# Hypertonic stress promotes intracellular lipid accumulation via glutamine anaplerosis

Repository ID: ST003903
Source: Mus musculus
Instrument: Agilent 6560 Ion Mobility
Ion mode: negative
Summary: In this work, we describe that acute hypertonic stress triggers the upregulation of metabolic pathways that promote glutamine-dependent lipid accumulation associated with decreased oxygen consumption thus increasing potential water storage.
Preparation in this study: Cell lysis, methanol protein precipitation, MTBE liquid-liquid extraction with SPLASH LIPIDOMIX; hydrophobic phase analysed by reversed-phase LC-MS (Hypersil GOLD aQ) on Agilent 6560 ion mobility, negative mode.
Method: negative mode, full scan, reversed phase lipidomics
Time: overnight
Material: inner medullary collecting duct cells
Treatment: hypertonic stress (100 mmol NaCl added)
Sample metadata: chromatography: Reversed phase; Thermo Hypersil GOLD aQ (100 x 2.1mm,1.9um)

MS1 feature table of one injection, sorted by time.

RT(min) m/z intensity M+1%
4.38 528.297 2.7e4 -
4.38 284.223 1.2e4 -
4.39 1027.577 1.2e4 63
4.39 529.275 8.7e3 -
4.41 415.271 1.6e4 -
4.41 347.259 1.4e4 -
4.41 323.259 8.6e3 -
4.43 568.265 2.0e4 30
4.43 514.338 1.1e4 -
4.43 642.341 8.7e3 -
4.44 504.309 1.7e4 32
4.46 409.236 1.6e4 -
4.48 466.294 9.3e3 -
4.53 571.289 2.7e4 31
4.53 410.266 1.0e4 -
4.58 269.212 1.2e4 -
4.61 488.278 1.5e4 41
4.61 534.327 1.3e4 -
4.61 464.312 8.5e3 -
4.63 488.322 2.0e4 35
4.63 559.374 1.2e4 -
4.63 301.003 8.4e3 -
4.64 552.329 2.9e4 37
4.64 483.017 7.9e3 -
4.69 280.999 8.8e3 -
4.71 506.289 1.7e4 30
4.71 449.015 8.7e3 -
4.71 401.009 8.6e3 -
4.73 515.021 8.4e3 -
4.74 650.403 1.0e4 51
4.74 436.283 8.0e3 -
4.76 299.001 9.0e3 -
4.77 333.009 8.3e3 -
4.79 464.279 1.4e4 36
4.84 286.999 8.3e3 -
4.86 273.011 8.3e3 -
4.91 550.350 9.7e3 53
4.92 488.359 8.9e3 -
4.92 319.228 8.0e3 -
4.94 512.336 2.1e4 -
